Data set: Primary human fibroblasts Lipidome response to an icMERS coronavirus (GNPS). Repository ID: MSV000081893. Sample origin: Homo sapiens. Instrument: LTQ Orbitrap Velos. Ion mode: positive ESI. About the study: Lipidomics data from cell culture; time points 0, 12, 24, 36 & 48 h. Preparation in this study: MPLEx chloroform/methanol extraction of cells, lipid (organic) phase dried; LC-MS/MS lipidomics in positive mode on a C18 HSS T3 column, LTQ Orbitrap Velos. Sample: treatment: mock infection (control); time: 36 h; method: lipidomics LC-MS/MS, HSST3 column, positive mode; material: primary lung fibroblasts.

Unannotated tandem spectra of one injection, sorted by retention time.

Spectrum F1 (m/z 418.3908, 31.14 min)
{113.1188,31%  125.1410,5%  131.0503,100%  131.8362,6%  153.1783,5%  341.1815,5%  344.3031,4%  345.3343,4%  358.3800,6%  360.4190,4%  383.3735,9%  390.4669,6%  400.3744,48%  401.2661,37%}

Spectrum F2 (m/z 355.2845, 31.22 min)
{113.1125,13%  130.9448,29%  233.1493,27%  243.1084,100%  267.1772,16%  281.2431,6%  295.2386,13%  299.2158,63%  309.3272,7%  312.3886,7%  313.3153,9%  337.3091,58%  338.2822,9%  355.2846,84%}

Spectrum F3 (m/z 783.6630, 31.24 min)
{95.0852,3%  124.9998,4%  146.9815,30%  184.0730,100%  185.0767,12%  578.5177,8%  600.5041,4%}

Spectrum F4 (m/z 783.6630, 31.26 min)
{184.1480,10%  599.7177,7%  600.6892,11%  717.5256,5%  723.7036,22%  724.6428,100%  725.6897,14%  726.6559,4%  735.5830,4%  747.7166,6%  764.9768,4%  765.7799,31%  766.7020,10%  783.6575,29%}

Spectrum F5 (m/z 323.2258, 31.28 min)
{123.1405,6%  137.1469,7%  168.2047,7%  179.1637,9%  235.2525,9%  239.1578,9%  263.2209,8%  265.3000,11%  277.2060,11%  281.2787,8%  287.2853,10%  295.2963,5%  305.2093,100%  306.3030,9%}

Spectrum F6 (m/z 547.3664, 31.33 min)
{459.4178,5%  485.4293,5%  487.3204,19%  488.4956,8%  489.5331,15%  491.5128,5%  511.5274,12%  512.3911,8%  514.7273,7%  515.4947,14%  527.8738,5%  528.6317,17%  529.5059,100%  530.3915,43%}

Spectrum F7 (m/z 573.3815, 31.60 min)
{441.3664,10%  485.4148,12%  499.4048,11%  513.4854,9%  514.8815,11%  515.5916,25%  516.4301,8%  517.4650,10%  529.3591,14%  537.5000,18%  538.4538,12%  554.5626,37%  555.5510,100%  556.5480,28%}

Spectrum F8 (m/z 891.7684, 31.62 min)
{606.0941,9%  607.5416,100%  608.3965,9%  707.8069,6%  804.6725,39%  805.6757,8%  831.6925,13%  833.8240,5%  847.2462,7%  848.5928,5%  856.1501,7%  867.4119,6%  873.7264,40%  874.6680,25%}

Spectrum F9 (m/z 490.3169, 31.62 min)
{223.9772,9%  265.0610,2%  321.1243,14%  322.1282,21%  377.1874,38%  378.1904,100%  433.2506,5%  434.2530,32%  488.2215,3%  490.3140,8%}

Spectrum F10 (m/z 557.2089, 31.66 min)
{183.1230,12%  270.2270,2%  340.0642,11%  371.3298,2%  443.2998,3%  497.3651,3%  499.4816,3%  501.4440,3%  521.5120,2%  538.5453,12%  539.6217,48%  540.2682,100%  548.2932,2%}

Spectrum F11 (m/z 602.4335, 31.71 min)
{270.2721,27%  414.3889,10%  514.7740,8%  515.4415,100%  526.2796,10%  529.5168,8%  542.4067,15%  544.4307,25%  546.4565,10%  566.4897,13%  567.3159,10%  583.4188,28%  584.4752,99%  585.5259,84%}

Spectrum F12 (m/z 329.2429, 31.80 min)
{189.1818,11%  197.1621,18%  203.2112,12%  219.1658,27%  251.0358,20%  253.0077,72%  255.2552,17%  269.2220,15%  273.2465,35%  285.3521,16%  299.3371,40%  301.1907,14%  311.3020,100%  312.2661,77%}

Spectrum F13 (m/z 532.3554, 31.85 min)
{420.4406,9%  447.2137,15%  469.2820,12%  472.3875,23%  473.2998,17%  474.3784,24%  475.3344,17%  476.3635,90%  487.4459,12%  496.5133,10%  497.4186,22%  513.4222,11%  514.3975,100%  515.3531,75%}

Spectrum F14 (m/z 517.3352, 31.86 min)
{227.2001,17%  347.1406,2%  348.1434,7%  349.1464,7%  403.2024,10%  404.2062,57%  405.2090,99%  443.2611,2%  460.2687,24%  461.2719,100%  517.3347,29%}

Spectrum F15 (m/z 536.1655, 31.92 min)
{149.0448,43%  167.0553,13%  221.0840,10%  223.0634,10%  239.0947,6%  281.0511,56%  297.0822,3%  299.0617,100%  326.9651,3%  341.0179,7%  344.9760,13%  359.0284,16%  415.0363,55%  503.1071,9%}

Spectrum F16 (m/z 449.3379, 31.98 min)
{123.1452,4%  375.4047,5%  376.2951,3%  389.3631,12%  391.3879,23%  392.3210,3%  393.3468,8%  403.3404,8%  405.3581,3%  413.4361,12%  417.3963,5%  431.3973,100%  432.3134,8%  433.2428,6%}

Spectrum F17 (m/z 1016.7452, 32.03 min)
{227.1699,100%  228.0611,8%  255.2401,13%  271.2667,8%  315.3800,2%  359.3593,10%  403.2816,3%  999.7203,24%}

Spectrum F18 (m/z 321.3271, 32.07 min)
{111.0886,11%  137.1611,6%  153.1473,5%  177.1107,9%  179.1706,5%  205.2419,8%  209.1361,6%  237.1474,8%  247.2237,10%  261.2419,7%  265.2878,10%  275.2041,8%  279.2985,5%  303.2234,100%}

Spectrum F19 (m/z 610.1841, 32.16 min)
{149.0447,16%  167.0552,5%  221.0840,23%  225.0426,3%  239.0946,16%  281.0510,11%  285.0094,27%  299.0615,20%  344.9758,5%  355.0695,100%  400.9844,11%  415.0362,10%  418.9948,7%  489.0560,3%}

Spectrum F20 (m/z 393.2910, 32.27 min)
{113.1109,26%  114.1142,20%  149.0038,58%  150.0518,60%  151.0528,36%  168.0535,12%  262.2618,14%  263.1138,21%  279.2431,21%  280.2022,69%  281.1640,100%  335.3910,54%  375.4086,80%  376.3644,15%}

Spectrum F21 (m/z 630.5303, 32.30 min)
{363.3167,2%  475.4202,8%  476.4701,15%  518.4950,100%  519.4607,14%  612.5587,3%}

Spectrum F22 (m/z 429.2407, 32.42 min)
{209.0791,10%  298.3282,6%  319.0126,74%  319.9277,4%  341.0741,100%  345.4002,6%  355.3533,4%  359.2302,7%  369.3628,4%  371.3504,4%  372.7673,3%  397.4660,4%  411.4706,26%  412.4302,6%}

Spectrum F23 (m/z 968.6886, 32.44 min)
{227.1447,100%  227.7880,8%  271.2365,2%  359.3209,5%  487.3753,6%  531.3565,5%  594.2644,18%  595.2728,2%  951.2325,5%  951.8387,16%}

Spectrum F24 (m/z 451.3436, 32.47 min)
{169.1343,5%  363.3481,5%  377.3809,4%  389.3996,3%  391.4408,14%  392.3945,12%  393.3860,5%  395.4017,7%  405.4670,4%  415.4597,11%  416.5026,4%  419.5054,5%  433.4336,100%  434.4782,8%}

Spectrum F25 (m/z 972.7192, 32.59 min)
{227.2097,100%  228.1744,6%  271.2307,5%  359.4199,6%  955.0431,3%  955.8584,10%}

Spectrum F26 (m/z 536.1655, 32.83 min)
{104.1071,7%  149.0448,51%  167.0553,16%  221.0840,11%  223.0633,10%  239.0946,7%  281.0510,57%  299.0616,100%  326.9655,5%  341.0177,8%  344.9760,21%  359.0284,16%  415.0363,45%  503.1061,3%}

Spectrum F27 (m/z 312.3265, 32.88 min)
{311.3154,12%  312.1181,1%  312.1527,1%  312.1728,1%  312.1856,1%  312.2053,1%  312.2213,1%  312.2416,1%  312.2544,1%  312.2832,2%  312.3258,100%  312.3612,22%}

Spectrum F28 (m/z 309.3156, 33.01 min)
{81.1025,11%  83.0658,8%  95.1299,16%  109.1297,9%  111.1212,7%  123.1534,10%  151.1216,18%  155.1931,7%  165.1446,10%  179.2047,8%  207.2077,15%  221.1102,6%  249.1751,7%  291.2385,100%}

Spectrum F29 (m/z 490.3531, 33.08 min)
{151.1831,4%  273.0952,10%  329.1425,14%  406.4786,3%  430.3143,4%  431.4224,2%  432.4605,5%  434.4022,7%  453.8019,2%  455.3570,23%  472.3450,26%  473.3602,100%  474.2411,3%}

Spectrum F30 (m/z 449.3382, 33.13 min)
{333.1465,4%  337.3319,4%  361.3322,4%  375.4017,4%  389.4022,26%  390.7006,4%  391.4171,9%  393.3214,7%  403.4198,6%  413.4515,9%  417.4703,4%  431.3814,100%  432.2831,12%  433.1838,7%}

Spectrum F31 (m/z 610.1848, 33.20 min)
{149.0446,16%  167.0551,5%  221.0838,25%  225.0426,2%  239.0944,16%  266.9986,3%  281.0508,12%  285.0092,27%  299.0613,22%  344.9753,4%  355.0693,100%  400.9843,11%  415.0359,10%  418.9949,8%}

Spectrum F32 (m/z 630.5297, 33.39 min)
{363.3137,2%  475.5003,8%  476.4849,12%  518.4773,100%  615.5704,2%}

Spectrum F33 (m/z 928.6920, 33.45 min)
{227.1618,100%  271.1915,5%  359.2705,7%  403.2335,2%  910.7975,3%  911.7585,10%}

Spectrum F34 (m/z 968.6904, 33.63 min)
{111.0440,2%  171.1376,17%  199.1687,3%  227.2000,100%  255.2311,3%  283.2627,17%}

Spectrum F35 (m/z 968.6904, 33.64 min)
{227.1632,100%  255.2423,6%  283.2508,30%  437.2329,2%  543.6707,2%  787.7064,3%  841.4869,2%  843.7032,5%  884.3164,2%  899.1887,2%  899.8508,7%  933.8030,5%  950.7662,9%  951.7778,16%}

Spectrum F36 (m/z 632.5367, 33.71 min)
{364.3595,2%  365.3766,2%  476.4696,8%  477.5122,13%  478.5099,9%  518.5009,8%  519.5336,57%  520.4930,100%  521.3253,2%  560.6677,2%  614.5731,4%  617.7032,4%}

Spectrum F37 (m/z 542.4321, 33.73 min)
{123.1168,27%  124.1201,17%  125.1232,2%  283.2623,3%  284.2663,4%  285.2692,3%  300.2896,2%  301.2925,4%  302.2959,3%  340.3209,26%  341.3240,49%  342.3269,51%  368.3423,2%  542.4307,100%}

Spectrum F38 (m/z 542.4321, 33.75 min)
{123.0079,3%  283.2128,3%  284.2588,5%  285.2136,3%  300.3452,2%  301.3010,5%  340.3279,48%  341.3397,100%  342.3480,60%  367.3995,2%  423.4878,3%  424.5160,4%  524.4183,3%  525.4092,3%}

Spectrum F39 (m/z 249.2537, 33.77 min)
{118.0870,28%  132.0949,100%  132.8285,4%  189.2436,2%  231.2287,10%}

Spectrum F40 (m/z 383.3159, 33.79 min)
{95.0445,11%  97.0694,11%  109.0828,10%  111.1422,8%  123.0334,14%  137.0760,9%  249.2376,19%  267.2429,100%  285.2833,11%  323.2347,25%  355.3705,9%  364.3600,8%  365.3308,64%  366.3087,8%}

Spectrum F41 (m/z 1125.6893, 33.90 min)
{435.4256,42%  573.5162,87%  635.7740,51%  807.8672,36%  817.4194,78%  841.4224,43%  867.6619,51%  1001.9872,77%  1044.6068,50%  1054.5494,41%  1068.0569,60%  1090.4019,42%  1092.4756,100%  1109.1042,87%}

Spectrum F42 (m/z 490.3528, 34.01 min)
{151.0943,7%  329.1560,12%  378.2287,6%  431.3926,2%  434.3261,3%  455.2849,15%  472.4954,27%  473.3690,100%}

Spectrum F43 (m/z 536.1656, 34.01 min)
{149.0446,50%  167.0552,15%  221.0838,10%  223.0632,10%  225.0423,3%  239.0942,6%  281.0508,55%  299.0613,100%  326.9649,4%  341.0174,8%  344.9757,19%  359.0282,16%  415.0360,46%  503.1063,3%}

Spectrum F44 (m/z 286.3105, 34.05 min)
{72.0204,3%  170.0253,3%  177.0946,14%  201.1029,2%  210.1164,2%  223.1422,3%  225.0668,4%  226.1774,8%  230.1824,3%  240.2168,8%  244.2305,7%  251.1772,3%  268.2476,100%  269.1807,47%}

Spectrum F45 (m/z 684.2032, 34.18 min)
{149.0446,48%  167.0552,15%  221.0839,35%  223.0626,6%  225.0425,36%  239.0943,23%  281.0510,12%  285.0092,39%  299.0613,23%  341.0173,47%  355.0693,31%  359.0280,100%  400.9841,13%  418.9943,8%}

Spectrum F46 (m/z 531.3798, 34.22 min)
{371.2456,7%  399.2248,9%  419.2177,13%  443.4155,11%  455.1213,8%  457.4213,13%  471.4171,25%  473.4913,26%  475.3418,98%  485.4353,9%  487.3939,8%  495.3773,10%  513.4246,100%  514.4764,25%}

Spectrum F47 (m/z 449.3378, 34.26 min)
{123.0592,6%  151.1090,5%  165.1557,4%  349.4121,4%  375.3410,5%  389.2647,28%  391.3980,8%  393.1591,9%  403.4200,5%  413.4247,14%  417.3960,4%  421.4498,6%  431.4055,100%  432.4523,13%}

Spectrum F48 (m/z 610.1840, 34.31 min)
{149.0447,19%  167.0553,6%  221.0839,27%  225.0424,3%  239.0945,18%  266.9983,5%  281.0508,14%  285.0093,36%  299.0614,26%  344.9760,6%  355.0694,100%  400.9842,12%  415.0360,10%  418.9947,9%}

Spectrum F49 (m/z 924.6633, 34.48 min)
{111.0440,2%  171.1378,14%  227.2004,100%  283.2632,16%}

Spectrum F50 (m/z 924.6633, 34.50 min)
{227.1886,100%  255.3161,2%  271.3365,2%  283.2628,27%  359.3775,2%  906.7131,7%  907.7130,21%  924.6584,3%}

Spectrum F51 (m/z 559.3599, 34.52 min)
{446.3732,3%  447.3283,8%  465.5103,4%  498.6534,3%  499.3643,7%  501.4177,12%  502.4033,40%  503.3936,100%  523.4865,5%  524.4662,6%  527.3625,5%  531.3418,6%  541.5380,33%  542.4245,18%}

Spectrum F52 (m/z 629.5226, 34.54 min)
{364.3180,3%  431.4146,21%  461.3997,4%  475.5049,6%  487.4716,8%  517.4417,100%  518.1855,4%  543.4941,15%  599.5901,2%}

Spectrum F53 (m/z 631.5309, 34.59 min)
{431.4483,4%  432.4318,9%  433.4120,10%  463.5166,3%  476.4956,9%  477.4862,7%  488.5621,3%  489.5460,5%  517.4927,6%  518.5551,51%  519.4967,100%  520.1102,6%  544.6942,5%  545.5926,13%}

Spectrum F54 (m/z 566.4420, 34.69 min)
{311.3516,10%  366.3981,18%  369.3406,73%  493.4594,11%  506.3676,16%  507.2571,17%  508.3492,20%  511.3626,18%  522.5250,9%  523.4995,10%  530.6570,16%  531.4915,25%  548.5036,100%  549.5392,82%}

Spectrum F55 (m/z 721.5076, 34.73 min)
{184.1034,23%  571.5638,100%  606.7341,52%  609.6763,12%  623.7962,13%  645.6631,19%  661.5540,39%  662.4182,14%  663.6234,35%  685.5801,14%  698.0068,12%  703.0026,24%  703.7145,59%  704.6816,40%}

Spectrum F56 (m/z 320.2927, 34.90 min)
{151.1965,11%  194.2207,16%  208.1828,10%  209.0349,8%  210.8889,12%  236.2162,27%  262.1669,12%  264.2965,15%  276.2878,9%  285.1575,26%  287.2632,8%  301.2964,10%  302.3524,100%  303.2736,44%}

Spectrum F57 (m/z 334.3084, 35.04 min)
{113.1455,9%  141.0568,7%  149.1060,9%  171.2125,12%  222.2308,8%  264.3203,9%  271.0563,10%  274.2451,10%  299.2135,15%  302.3113,8%  306.3797,6%  316.2831,100%  317.2022,56%  318.0437,6%}

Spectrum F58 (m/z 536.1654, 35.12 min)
{149.0449,51%  167.0555,17%  221.0842,10%  223.0635,9%  225.0431,4%  239.0947,6%  281.0511,56%  299.0618,100%  326.9654,4%  341.0178,7%  344.9763,21%  359.0287,16%  415.0365,46%  503.1080,3%}

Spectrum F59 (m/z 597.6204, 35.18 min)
{201.1607,4%  251.0795,9%  298.3382,48%  299.3236,100%  300.3378,53%  341.1291,9%  383.3674,8%  475.4598,10%  487.4344,22%  489.3785,39%  505.4117,37%  537.5165,4%  579.4794,96%  580.4972,31%}

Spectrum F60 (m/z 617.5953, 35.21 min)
{227.1851,66%  255.2310,92%  283.3349,11%  320.3834,34%  505.5729,11%  529.4147,11%  543.4601,12%  555.5984,13%  557.5576,22%  559.5801,25%  571.6733,18%  581.6107,10%  599.6064,85%  600.5847,100%}

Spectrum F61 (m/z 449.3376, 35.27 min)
{193.1256,5%  349.3242,5%  375.4551,4%  389.3095,11%  391.3767,13%  393.2465,5%  403.3531,9%  405.3755,6%  407.4521,5%  413.5087,15%  419.4757,9%  431.4118,100%  432.3316,9%  433.2744,6%}

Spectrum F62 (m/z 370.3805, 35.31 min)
{111.1185,3%  129.0385,8%  147.1335,5%  203.1623,4%  241.2047,12%  259.2123,35%  283.2202,4%  287.2994,3%  309.2858,2%  327.3272,2%  336.3805,4%  353.4004,58%  355.0849,100%  355.7560,5%}

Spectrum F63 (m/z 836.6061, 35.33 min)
{227.1638,100%  487.4459,5%  651.6245,17%  749.6735,4%  777.7476,3%  818.8075,5%  819.6980,27%}

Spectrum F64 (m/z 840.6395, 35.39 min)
{227.1985,100%  271.1513,4%  359.3319,6%  655.6649,13%  822.6681,5%  823.6459,6%}

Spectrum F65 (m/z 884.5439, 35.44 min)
{95.0857,2%  130.8815,3%  133.0856,3%  171.1376,88%  178.1374,2%  184.0729,8%  199.1688,8%  227.2001,88%  255.2322,6%  283.2629,100%  307.9875,3%  355.9217,3%  487.1960,3%  797.5027,12%}

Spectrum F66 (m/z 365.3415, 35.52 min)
{95.0856,52%  97.1012,35%  109.1012,94%  113.0597,100%  123.0804,42%  123.1168,92%  127.0753,35%  137.0961,41%  137.1324,79%  151.1480,63%  155.1065,36%  165.1636,33%  294.2788,34%  365.3371,90%}

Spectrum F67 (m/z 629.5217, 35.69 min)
{364.3531,3%  431.3948,19%  461.4086,5%  475.5048,7%  487.4713,9%  517.4689,100%  543.5490,16%  599.7294,3%  611.6311,5%  612.6138,6%}

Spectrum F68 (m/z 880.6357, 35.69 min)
{111.0440,3%  171.1377,11%  199.1688,3%  227.2002,100%  255.2315,3%  283.2629,11%}

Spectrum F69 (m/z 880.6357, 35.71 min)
{199.2197,2%  227.1369,100%  255.2213,5%  283.2502,16%  681.6794,2%  793.6519,6%  820.6331,2%  862.6670,8%  863.7001,13%}

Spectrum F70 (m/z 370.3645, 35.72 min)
{95.0855,5%  97.1011,4%  109.1011,5%  118.0497,3%  123.1165,2%  314.3411,18%  324.3259,11%  325.3286,7%  328.0816,3%  340.3563,4%  352.3570,100%}

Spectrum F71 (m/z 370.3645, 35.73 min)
{334.3755,5%  335.3484,4%  352.4105,100%  353.2518,9%}

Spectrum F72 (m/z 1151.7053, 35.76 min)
{495.7663,15%  498.5382,16%  684.5674,17%  687.2811,16%  860.2125,100%  860.9565,31%  877.7727,27%  880.0585,16%  963.1107,27%  1065.5063,17%  1116.8445,23%  1119.3793,27%  1120.1545,17%  1133.9060,33%}

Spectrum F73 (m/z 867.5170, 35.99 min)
{255.2419,10%  385.2975,100%  465.4654,10%  507.3421,11%  621.8715,10%  682.8451,20%  695.6909,35%  769.1621,11%  769.7935,13%  782.7052,42%  807.6636,10%  809.7469,12%  831.5439,11%  849.6967,98%}

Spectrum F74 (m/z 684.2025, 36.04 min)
{149.0447,49%  167.0553,15%  221.0841,35%  223.0637,7%  225.0426,40%  239.0947,23%  281.0509,12%  285.0094,41%  299.0616,23%  324.9862,9%  341.0176,49%  355.0693,27%  359.0284,100%  400.9847,13%}

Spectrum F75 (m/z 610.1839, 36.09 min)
{149.0447,16%  167.0553,5%  221.0839,23%  225.0426,3%  239.0945,17%  266.9985,3%  281.0509,11%  285.0093,26%  299.0615,21%  344.9762,5%  355.0695,100%  400.9844,10%  415.0362,10%  418.9947,7%}

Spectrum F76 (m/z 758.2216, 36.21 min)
{149.0447,16%  167.0551,4%  184.0731,100%  221.0838,10%  225.0426,9%  227.2002,5%  239.0945,7%  281.0508,18%  299.0615,34%  341.0177,10%  355.0695,16%  359.0282,22%  415.0359,18%  429.0880,11%}

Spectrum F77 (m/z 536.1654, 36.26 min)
{149.0448,49%  167.0553,15%  221.0841,11%  223.0634,10%  225.0430,4%  239.0946,6%  281.0510,58%  299.0616,100%  326.9655,5%  341.0177,8%  344.9762,21%  359.0284,16%  415.0363,48%  503.1070,3%}

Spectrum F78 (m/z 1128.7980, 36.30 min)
{227.1367,17%  255.1753,100%  387.3959,7%  403.2953,2%  465.4515,2%  585.5895,2%  601.5193,3%  603.5527,2%  619.5510,4%  647.4982,3%  857.8353,5%  1017.5063,3%  1111.0216,10%  1111.8837,28%}

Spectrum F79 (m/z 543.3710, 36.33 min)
{341.4052,10%  411.4664,12%  431.4765,13%  467.3531,15%  469.4222,23%  483.3792,24%  485.5243,20%  487.3788,42%  499.4576,9%  507.2950,13%  508.5117,27%  511.4008,9%  525.3882,100%  526.4379,59%}

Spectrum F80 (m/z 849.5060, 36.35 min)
{293.2059,12%  309.2623,9%  311.2852,17%  385.3794,100%  465.3434,13%  565.3486,9%  664.6367,11%  695.5809,21%  757.5372,15%  762.6005,13%  763.9646,12%  775.6736,12%  831.5920,74%  832.4950,9%}

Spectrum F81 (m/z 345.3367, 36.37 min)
{75.0486,6%  93.1173,52%  123.1241,4%  137.1080,5%  183.1255,9%  197.1844,5%  205.2498,6%  233.1774,5%  271.1646,17%  289.2368,5%  301.1888,4%  327.2593,100%  328.3349,10%  329.3513,8%}

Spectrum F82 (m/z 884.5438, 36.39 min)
{184.0736,22%  227.2003,100%  233.2761,7%  283.2641,13%  348.3458,6%  349.7251,6%  379.9142,6%  557.5571,7%  797.5024,37%  877.2852,8%}

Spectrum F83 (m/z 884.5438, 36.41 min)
{227.2849,53%  283.2493,21%  624.6554,37%  764.6895,18%  784.0098,24%  797.7047,65%  798.9697,25%  810.8752,20%  825.7795,44%  826.7688,35%  840.4965,26%  855.2245,24%  866.3491,68%  867.6536,100%}

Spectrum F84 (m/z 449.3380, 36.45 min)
{123.0286,5%  177.1906,5%  305.2641,3%  365.2855,3%  389.3754,10%  391.4747,6%  393.2913,7%  403.4763,8%  405.3436,5%  413.3790,6%  419.4684,17%  431.4479,100%  432.4062,14%  433.2264,7%}

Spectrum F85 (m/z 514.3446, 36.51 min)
{402.2791,18%  458.3435,100%  459.2699,3%  496.4308,3%  497.4388,6%}

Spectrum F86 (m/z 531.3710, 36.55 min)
{221.1706,10%  375.3270,5%  443.3505,9%  455.4048,8%  457.3482,8%  471.3859,20%  473.2552,33%  475.4193,39%  485.5046,9%  486.4406,17%  495.4137,11%  499.4616,10%  513.3525,100%  514.3307,18%}

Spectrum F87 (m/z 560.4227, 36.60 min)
{442.3270,20%  473.3441,79%  475.3066,15%  498.6549,13%  500.2766,24%  502.4742,28%  503.4322,13%  504.4001,19%  514.9771,13%  516.5279,16%  525.4482,24%  541.5705,40%  542.5504,100%  543.4486,68%}

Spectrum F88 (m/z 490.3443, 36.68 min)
{377.4145,7%  402.1293,10%  403.1676,7%  413.4077,13%  416.4627,9%  429.4617,9%  430.4740,7%  431.4005,9%  432.1728,9%  434.5152,7%  455.3410,18%  472.3623,100%  473.3684,64%  481.4451,9%}

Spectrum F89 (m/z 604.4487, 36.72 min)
{132.0658,100%  516.7838,14%  519.4048,10%  528.5192,13%  544.5469,23%  545.4686,27%  546.4100,18%  547.3041,12%  548.4233,11%  568.5302,14%  569.5286,11%  585.6768,17%  586.5732,97%  587.4396,65%}

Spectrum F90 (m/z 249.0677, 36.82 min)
{118.1317,26%  132.1348,100%  189.2354,3%  193.2362,3%  213.2392,2%  221.1888,2%  231.2102,18%  232.2004,2%}

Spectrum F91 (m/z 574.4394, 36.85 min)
{95.0853,2%  102.0915,4%  102.1277,100%  109.1014,2%  199.1688,6%  227.2000,17%  228.2035,5%  255.2312,14%  256.2343,5%  283.2632,5%  284.2664,3%  417.2526,4%  515.3516,2%}
